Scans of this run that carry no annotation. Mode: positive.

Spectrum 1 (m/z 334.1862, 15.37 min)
97.0753 14
101.1056 21
111.0524 4
115.0689 8
123.0673 6
131.0053 12
139.1828 6
155.1496 6
156.9992 6
167.0432 7
169.0373 11
171.0589 11
215.1064 10
218.0774 4
229.1172 4
271.1771 4
274.1415 4
288.2809 4
299.0328 11
316.1870 37
317.1325 62
334.1874 100

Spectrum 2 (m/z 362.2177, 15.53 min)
99.0344 17
113.1188 14
115.1267 9
123.0181 12
139.1683 5
157.0923 19
159.1461 4
181.1671 6
215.1274 4
232.1259 9
287.1862 4
295.2196 4
299.2341 5
302.2841 16
303.1375 6
304.3095 4
327.3420 8
344.3882 29
345.1952 100

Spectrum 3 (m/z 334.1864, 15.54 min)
95.1267 11
99.0278 18
101.0748 31
109.0966 18
111.1531 12
113.0020 23
115.0943 13
131.1327 9
149.1681 11
155.1664 12
157.0944 21
167.0651 16
169.1205 30
171.0618 40
215.1555 13
274.1533 17
288.1807 8
289.2378 10
298.3006 8
299.1431 19
316.1718 55
317.2158 100

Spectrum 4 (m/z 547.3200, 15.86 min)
265.2929 6
285.2246 7
345.2568 7
346.1537 6
415.2779 7
417.3772 21
447.3554 8
459.2981 15
470.3604 6
471.3958 10
485.6750 5
487.2019 21
489.3243 19
501.4989 9
510.9910 5
511.6580 5
512.3535 15
515.2378 7
528.6131 23
529.4509 100
530.3475 46
536.3752 8

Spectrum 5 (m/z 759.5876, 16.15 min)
184.1234 25
281.1781 31
311.2333 21
429.0709 21
430.1503 17
431.1532 18
503.0583 20
504.1139 29
505.1157 16
571.1641 20
618.6569 18
629.3850 52
697.6134 16
699.5163 42
700.6069 79
701.5122 35
715.4608 14
724.5756 18
730.1000 17
741.3854 100
742.4394 46
750.7199 16

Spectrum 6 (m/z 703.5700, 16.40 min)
184.0283 100
185.0369 24
186.0457 9
684.5973 6
685.5671 11

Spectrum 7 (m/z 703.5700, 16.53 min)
184.0725 100
185.0317 29
186.0168 10
684.6295 5
685.5790 15

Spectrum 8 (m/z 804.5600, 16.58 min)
184.0318 100
744.4879 17
745.5238 7

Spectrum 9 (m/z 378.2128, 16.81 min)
101.0830 28
111.1280 28
113.0554 44
115.1207 51
123.0572 25
141.1290 27
155.1339 11
157.0579 31
159.1108 17
195.2441 15
231.1923 11
247.0986 10
248.1947 35
252.2206 11
290.2887 17
315.2898 8
318.0019 27
327.3459 12
343.2556 17
360.1769 100
361.2213 69
369.1219 13

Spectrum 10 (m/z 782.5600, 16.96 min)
184.0739 100
185.0530 22
186.0554 5

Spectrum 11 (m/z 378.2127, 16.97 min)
97.0605 45
99.0751 52
101.1342 26
109.1444 15
111.0564 31
113.1300 44
115.0570 66
123.1034 26
129.1532 12
141.1244 40
142.1255 18
157.1237 65
158.8534 22
227.2163 11
248.1930 35
315.1330 13
318.3445 65
342.2228 21
343.2793 17
359.4450 16
360.2739 100
361.1832 94

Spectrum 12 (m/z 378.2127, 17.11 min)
99.0590 42
101.0376 23
111.0778 35
113.0645 31
115.0872 41
123.0439 34
141.1249 34
142.0847 10
157.0630 62
159.1000 19
171.1226 8
195.0872 8
231.2508 12
248.1141 43
271.2249 9
290.2369 18
318.2399 12
342.1788 16
343.1538 15
345.2576 8
360.2770 100
361.2568 70

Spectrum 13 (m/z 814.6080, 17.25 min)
146.9819 35
184.0735 22
609.4880 17
631.4697 100
755.4604 15

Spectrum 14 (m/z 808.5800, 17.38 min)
184.0732 100
185.0362 18

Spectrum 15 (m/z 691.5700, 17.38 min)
184.0735 100
185.0772 29
186.0778 12

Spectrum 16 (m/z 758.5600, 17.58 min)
184.0519 100
185.0383 24
186.0483 8

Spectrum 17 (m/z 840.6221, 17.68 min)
502.4211 6
655.6277 19
657.5995 9
780.6554 7
781.5343 27
782.5689 100
804.5370 8
805.6030 5
822.7646 5
840.6213 19

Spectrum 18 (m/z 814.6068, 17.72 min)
627.6796 5
628.6194 6
629.6276 40
673.6984 13
756.6339 100

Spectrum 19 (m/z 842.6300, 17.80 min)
464.3180 16
502.4417 20
538.2369 4
600.4026 15
629.7510 4
657.6252 4
659.5718 19
660.5356 5
680.7704 5
771.6660 9
779.7750 5
782.6185 21
783.6038 59
784.7203 42
803.9703 5
804.5944 100
805.6552 51
806.5516 10
807.6481 12
824.6769 21
825.4659 11
828.6906 5

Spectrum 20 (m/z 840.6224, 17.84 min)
502.4464 9
584.2980 5
653.7827 6
655.6830 34
657.4245 6
710.6462 7
781.5759 45
782.6798 100
804.5756 6
805.6486 5
822.9221 13
823.7211 5

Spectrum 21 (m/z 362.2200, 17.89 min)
99.0356 21
101.0480 8
111.1046 6
113.0990 16
115.0124 9
123.0664 7
141.0475 4
157.0426 15
181.1390 7
270.2356 5
285.1938 5
302.1178 6
303.2141 4
326.2869 5
327.1495 7
344.1992 27
345.1571 100

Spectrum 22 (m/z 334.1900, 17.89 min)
97.0649 90
99.0439 88
100.9446 28
101.0594 79
104.8552 29
109.0648 40
109.1021 42
113.0597 63
115.0755 63
123.0803 31
131.0704 58
169.0860 87
172.2042 28
215.1283 100
316.1908 31
316.2230 29

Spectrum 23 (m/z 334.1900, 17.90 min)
97.1337 33
109.1069 9
111.0929 18
113.0614 27
115.0677 21
123.1264 10
140.9187 16
149.1502 19
155.1983 8
157.1157 13
169.1011 12
171.2120 17
203.1195 7
204.1439 13
215.1999 17
220.2200 8
257.2743 10
259.0867 7
274.3212 24
299.2717 17
316.2266 86
317.1747 100

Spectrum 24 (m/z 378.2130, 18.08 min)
95.0403 20
97.0442 42
111.1339 28
113.1230 32
115.1318 45
123.1313 42
125.1448 16
137.0008 12
141.1518 23
153.1546 10
155.1367 19
157.1117 41
171.1177 10
248.1602 21
287.2067 10
318.2093 37
319.1229 9
320.3853 17
343.1657 30
359.3353 13
360.2673 100
361.1807 96

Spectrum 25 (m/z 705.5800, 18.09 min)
184.0726 100
185.0466 25
186.0708 10
686.6778 5
687.6437 14

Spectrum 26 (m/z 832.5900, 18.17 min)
184.0466 100
773.5337 19
814.4712 4

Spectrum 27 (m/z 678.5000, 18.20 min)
109.1011 4
184.0735 23
535.4719 10
536.4760 14
537.4786 100

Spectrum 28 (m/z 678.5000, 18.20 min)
535.5526 13
536.7120 20
537.4726 100

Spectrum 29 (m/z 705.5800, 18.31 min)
184.0734 100
185.0770 26
186.0777 11

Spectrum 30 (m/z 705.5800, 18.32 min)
184.0822 100
185.0696 30
186.0759 11
687.6982 13

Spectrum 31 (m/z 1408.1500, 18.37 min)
703.7056 91
704.6521 100
705.6304 21
718.6904 5
886.2080 9
886.8401 55
887.7590 86
888.7321 19

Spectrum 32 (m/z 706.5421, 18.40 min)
184.0852 100
185.1137 23
186.0266 11
689.7797 4

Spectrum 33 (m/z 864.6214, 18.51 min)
522.5833 5
732.6572 4
733.6998 43
805.6226 5
806.6595 100
846.6685 21

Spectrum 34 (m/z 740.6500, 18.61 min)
184.0374 100
185.0502 22
186.0771 7
599.6201 5
710.8141 17
722.6955 17

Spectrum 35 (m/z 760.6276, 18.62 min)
146.9822 12
184.0738 8
577.5639 100
578.5677 8
701.5571 38

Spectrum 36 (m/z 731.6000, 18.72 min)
184.0624 100
185.0443 26
186.0789 8
713.7482 12

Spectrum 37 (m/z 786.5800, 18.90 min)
124.9999 4
184.0736 100
185.0773 41
186.0780 38
187.0816 7
645.4857 7

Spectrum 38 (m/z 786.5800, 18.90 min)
184.0499 100
185.0343 41
186.0421 37
187.0183 7
645.5121 35
743.4744 37

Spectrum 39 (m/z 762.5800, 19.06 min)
125.0001 4
184.0736 100
185.0772 47
186.0780 46
187.0815 11

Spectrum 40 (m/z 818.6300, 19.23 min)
184.0351 100
635.5067 4
759.5102 27
760.6269 14
780.6632 8
790.6904 5

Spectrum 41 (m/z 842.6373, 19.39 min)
146.9820 31
174.1290 5
184.0735 39
265.2581 6
368.2113 4
426.3976 5
637.5228 20
659.5002 100
716.1921 5
718.8065 5
718.9270 5
722.1738 6
799.6232 5
819.8578 5

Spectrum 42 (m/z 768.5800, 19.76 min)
184.0820 100
185.0627 22
186.0584 5
527.4352 8

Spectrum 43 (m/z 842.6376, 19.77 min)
184.1216 14
782.7341 8
783.5827 64
784.6643 100

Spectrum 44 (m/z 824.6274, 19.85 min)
184.1992 9
641.7180 4
689.2659 4
764.6002 13
765.5778 100
766.6558 26

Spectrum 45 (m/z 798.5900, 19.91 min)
184.0508 100
185.0191 17
754.4845 6
798.5988 6

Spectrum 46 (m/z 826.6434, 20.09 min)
183.9927 17
462.3963 27
464.3784 14
467.5632 5
490.2486 6
641.6006 10
643.8981 9
653.4974 8
663.3378 7
685.7290 11
726.8782 5
750.0695 10
766.9175 17
767.7165 100
768.6758 96
786.1768 6
791.7645 6
794.6095 8
797.7618 6
808.7891 18
809.6171 11
817.7177 8

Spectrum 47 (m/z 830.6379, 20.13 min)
110.0167 5
146.9820 26
158.0876 4
159.0449 5
167.9260 4
184.0737 92
185.0764 7
187.2320 5
228.8154 5
234.0760 5
246.3086 4
312.1532 5
390.0932 5
445.2865 4
502.3446 4
541.7653 5
589.2878 4
646.5515 15
647.5629 100
731.3589 5
738.1817 5
771.5601 18

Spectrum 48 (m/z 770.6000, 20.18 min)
184.0530 100
185.0605 25
186.1068 6

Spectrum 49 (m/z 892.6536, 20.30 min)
490.4440 6
832.6933 5
833.5797 12
834.6656 100

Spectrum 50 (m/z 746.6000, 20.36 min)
184.0663 100
185.0755 26
186.0928 8
386.3251 6
605.5308 12
623.6523 7
703.5653 92

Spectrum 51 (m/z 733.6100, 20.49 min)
184.0734 100
185.0770 24
186.0777 11

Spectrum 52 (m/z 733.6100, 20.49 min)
184.0667 100
185.0735 30
186.0633 10
715.7275 15

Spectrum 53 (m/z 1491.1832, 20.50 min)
731.6647 50
760.6526 68
774.6530 9
943.6978 100

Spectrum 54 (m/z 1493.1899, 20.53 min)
731.6436 30
732.6543 46
733.6188 26
760.5837 37
761.6337 66
762.6097 33
774.7767 6
775.6540 9
776.7351 5
943.7333 41
944.7158 100
945.7931 64

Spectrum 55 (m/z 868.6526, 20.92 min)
502.4201 6
808.5532 11
809.5593 18
810.6234 100

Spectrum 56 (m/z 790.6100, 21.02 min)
184.0288 100
185.0565 43
186.0342 41
187.0287 7

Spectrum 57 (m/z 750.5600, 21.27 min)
184.0109 100
185.0225 22
186.0381 4
361.3031 4
364.2125 16
387.2840 7
390.2181 24
392.2440 8
609.5581 4
625.5154 38
626.5026 65
706.4837 6
707.5231 8
732.5690 9

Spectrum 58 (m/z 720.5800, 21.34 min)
184.0659 100
185.0342 26
186.0569 9
480.3466 5

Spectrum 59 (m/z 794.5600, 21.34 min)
184.0735 100
264.2687 13
610.5546 5
653.5507 58
734.5468 5

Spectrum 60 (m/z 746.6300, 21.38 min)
184.0450 100
185.0696 15
603.6985 8
604.7396 13
605.6348 88
728.6935 12
746.6282 5

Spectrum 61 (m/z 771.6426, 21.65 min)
184.1003 100
711.6220 14
753.7350 12

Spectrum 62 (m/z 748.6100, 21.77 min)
184.0669 100
185.0452 23
186.1578 6

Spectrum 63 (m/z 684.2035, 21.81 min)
147.0658 9
149.0452 34
207.0329 9
221.0849 49
223.0640 7
225.0434 32
239.0953 15
266.2848 5
266.9994 10
281.0516 19
285.0101 22
299.0623 13
341.0186 100
355.0708 62
359.0291 81
400.9857 17
418.9964 5
429.0893 31
475.0031 7

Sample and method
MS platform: LTQ Velos ETD
Sample: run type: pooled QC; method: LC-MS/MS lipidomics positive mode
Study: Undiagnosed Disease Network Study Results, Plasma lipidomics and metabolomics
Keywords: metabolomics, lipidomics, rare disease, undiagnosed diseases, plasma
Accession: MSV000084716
